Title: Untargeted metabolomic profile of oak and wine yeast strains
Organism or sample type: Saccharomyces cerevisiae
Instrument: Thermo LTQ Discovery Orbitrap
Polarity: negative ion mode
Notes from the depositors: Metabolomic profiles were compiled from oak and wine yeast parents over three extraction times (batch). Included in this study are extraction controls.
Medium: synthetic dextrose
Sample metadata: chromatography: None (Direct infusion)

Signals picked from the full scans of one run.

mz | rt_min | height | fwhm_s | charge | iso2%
326.585 | 0.51 | 1.5e5 | 8 | - | -
655.903 | 0.51 | 1.1e5 | 8 | - | -
164.065 | 0.51 | 9.0e4 | 3 | - | -
72.920 | 0.51 | 8.8e4 | 1 | - | -
656.518 | 0.51 | 4.5e5 | 10 | - | -
656.468 | 0.51 | 3.5e5 | 2 | - | -
164.109 | 0.51 | 9.4e4 | 5 | - | -
72.938 | 0.51 | 5.9e4 | 9 | - | -
164.206 | 0.51 | 4.0e4 | 4 | - | -
164.153 | 0.52 | 8.8e4 | 11 | - | -
164.157 | 0.52 | 7.6e4 | 9 | - | -
164.148 | 0.52 | 6.2e4 | 5 | - | -
72.973 | 0.52 | 4.8e4 | 5 | - | -
419.499 | 0.52 | 3.5e4 | 3 | - | -
656.723 | 0.53 | 3.7e5 | 2 | - | -
656.995 | 0.53 | 2.1e5 | 2 | - | -
164.177 | 0.53 | 1.2e5 | 4 | - | -
164.194 | 0.53 | 7.8e4 | 3 | - | -
164.220 | 0.53 | 6.2e4 | 4 | - | -
72.977 | 0.53 | 5.3e4 | 4 | - | -
72.970 | 0.53 | 5.1e4 | 9 | - | -
72.982 | 0.53 | 3.8e4 | 6 | - | -
115.077 | 0.53 | 3.2e4 | 6 | - | -
656.966 | 0.54 | 2.9e5 | 2 | - | -
164.214 | 0.54 | 6.6e4 | 5 | - | -
164.210 | 0.54 | 6.6e4 | 3 | - | -
164.225 | 0.54 | 6.4e4 | 2 | - | -
72.983 | 0.54 | 5.5e4 | 2 | - | -
72.971 | 0.54 | 5.2e4 | 5 | - | -
72.990 | 0.54 | 5.1e4 | 2 | - | -
164.203 | 0.54 | 4.4e4 | 5 | - | -
72.976 | 0.54 | 3.8e4 | 7 | - | -
72.981 | 0.54 | 3.7e4 | 8 | - | -
164.181 | 0.55 | 9.1e4 | 3 | - | -
72.967 | 0.55 | 5.9e4 | 2 | - | -
195.610 | 0.55 | 4.4e4 | 6 | - | -
656.315 | 0.55 | 5.1e5 | 3 | - | -
204.913 | 0.55 | 4.0e4 | 9 | - | -
138.942 | 0.55 | 2.9e4 | 4 | - | -
72.886 | 0.56 | 4.2e4 | 3 | - | -
656.155 | 0.57 | 3.8e5 | 2 | - | -
656.182 | 0.57 | 2.2e5 | 6 | - | -
655.991 | 0.57 | 1.5e5 | 3 | - | -
164.092 | 0.57 | 6.7e4 | 7 | - | -
72.910 | 0.57 | 5.8e4 | 6 | - | -
72.899 | 0.57 | 5.1e4 | 4 | - | -
72.880 | 0.57 | 3.8e4 | 2 | - | -
196.347 | 0.57 | 2.9e4 | 6 | - | -
656.119 | 0.58 | 2.6e5 | 4 | - | -
164.060 | 0.58 | 7.5e4 | 2 | - | -
72.923 | 0.58 | 6.4e4 | 3 | - | -
72.913 | 0.58 | 6.1e4 | 3 | - | -
195.619 | 0.58 | 3.2e4 | 4 | - | -
81.642 | 0.58 | 2.7e4 | 3 | - | -
656.386 | 0.59 | 3.2e5 | 8 | - | -
163.995 | 0.59 | 7.7e4 | 4 | - | -
164.034 | 0.59 | 6.9e4 | 6 | - | -
164.024 | 0.59 | 6.8e4 | 6 | - | -
72.890 | 0.59 | 5.6e4 | 4 | - | -
72.897 | 0.59 | 4.4e4 | 3 | - | -
72.921 | 0.59 | 3.6e4 | 2 | - | -
72.894 | 0.59 | 3.5e4 | 7 | - | -
72.915 | 0.60 | 7.1e4 | 7 | - | -
164.009 | 0.60 | 2.9e4 | 4 | - | -
164.199 | 0.61 | 1.1e5 | 1 | - | -
78.959 | 0.61 | 3.0e4 | 9 | - | -
419.482 | 0.61 | 2.8e4 | 3 | - | -
326.606 | 0.62 | 7.6e4 | 2 | - | -
72.947 | 0.62 | 6.5e4 | 8 | - | -
337.205 | 0.62 | 3.2e4 | 5 | - | -
326.582 | 0.63 | 1.7e5 | 3 | - | -
326.592 | 0.63 | 1.4e5 | 2 | - | -
164.100 | 0.63 | 1.1e5 | 5 | - | -
164.039 | 0.63 | 7.6e4 | 8 | - | -
485.925 | 0.63 | 4.9e4 | 5 | - | -
656.745 | 0.64 | 3.1e5 | 3 | - | -
657.067 | 0.64 | 1.4e5 | 2 | - | -
164.164 | 0.64 | 8.2e4 | 3 | - | -
72.988 | 0.64 | 6.5e4 | 7 | - | -
656.800 | 0.64 | 2.3e5 | 4 | - | -
164.109 | 0.64 | 8.7e4 | 8 | - | -
679.470 | 0.64 | 4.5e4 | 3 | - | -
656.500 | 0.65 | 3.4e5 | 2 | - | -
326.560 | 0.65 | 1.8e5 | 6 | - | -
655.928 | 0.65 | 8.9e4 | 4 | - | -
164.082 | 0.65 | 7.4e4 | 5 | - | -
93.035 | 0.65 | 3.1e4 | 15 | - | -
419.469 | 0.65 | 3.0e4 | 3 | - | -
656.623 | 0.66 | 3.6e5 | 5 | - | -
164.117 | 0.67 | 8.0e4 | 9 | - | -
164.135 | 0.67 | 7.7e4 | 8 | - | -
72.929 | 0.67 | 7.3e4 | 3 | - | -
657.310 | 0.67 | 3.9e4 | 4 | - | -
164.111 | 0.68 | 7.3e4 | 3 | - | -
91.040 | 0.68 | 4.1e4 | 6 | - | -
104.044 | 0.68 | 2.2e4 | 3 | - | -
656.121 | 0.68 | 9.0e4 | 4 | - | -
656.016 | 0.69 | 1.2e5 | 3 | - | -
656.520 | 0.70 | 2.4e5 | 3 | - | -
657.054 | 0.70 | 2.2e5 | 5 | - | -
656.949 | 0.70 | 2.2e5 | 5 | - | -
293.180 | 0.70 | 4.5e4 | 9 | - | -
326.572 | 0.71 | 1.7e5 | 7 | - | -
656.887 | 0.72 | 3.6e5 | 3 | - | -
164.233 | 0.72 | 6.6e4 | 3 | - | -
164.249 | 0.72 | 4.1e4 | 3 | - | -
